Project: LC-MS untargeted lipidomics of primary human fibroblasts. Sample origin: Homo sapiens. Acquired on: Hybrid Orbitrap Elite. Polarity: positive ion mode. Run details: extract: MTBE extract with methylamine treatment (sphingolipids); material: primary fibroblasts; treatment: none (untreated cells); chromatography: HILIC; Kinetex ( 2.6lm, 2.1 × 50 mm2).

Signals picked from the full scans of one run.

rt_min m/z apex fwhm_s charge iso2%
7.56 372.275 5.5e3 16 - -
7.56 981.278 5.0e3 9 - -
7.56 445.408 4.6e3 9 - -
7.58 220.206 8.0e3 26 - -
7.58 793.609 6.0e3 6 - -
7.58 371.290 6.0e3 7 - -
7.58 224.186 5.5e3 16 - -
7.58 644.494 5.3e3 6 - -
7.58 290.285 3.9e3 12 - -
7.58 618.421 3.7e3 7 - -
7.59 340.212 6.4e3 22 - -
7.59 544.384 5.0e3 4 - -
7.59 270.279 5.0e3 16 - -
7.59 462.306 4.9e3 9 - -
7.59 521.439 4.9e3 6 - -
7.59 328.197 4.6e3 5 - -
7.59 378.358 4.4e3 7 - -
7.59 250.217 4.0e3 7 - -
7.60 595.588 7.5e3 11 - -
7.60 413.290 5.9e3 6 - -
7.60 596.452 4.5e3 9 - -
7.60 513.835 4.2e3 14 - -
7.62 502.338 6.7e3 10 - -
7.62 471.342 5.8e3 20 - -
7.63 315.178 9.1e3 11 - -
7.63 312.238 6.5e3 12 - -
7.63 244.191 4.2e3 5 - -
7.64 408.245 2.2e4 8 - -
7.64 206.243 1.1e4 8 - -
7.64 382.316 6.3e3 8 - -
7.64 232.170 4.3e3 11 - -
7.66 442.389 6.5e3 16 - -
7.66 276.269 6.3e3 7 - -
7.66 342.264 5.2e3 30 - -
7.66 369.264 4.4e3 7 - -
7.67 441.332 8.5e3 38 - -
7.67 295.231 6.6e3 7 - -
7.67 289.141 5.9e3 10 - -
7.67 385.295 5.9e3 12 - -
7.67 415.324 5.8e3 7 - -
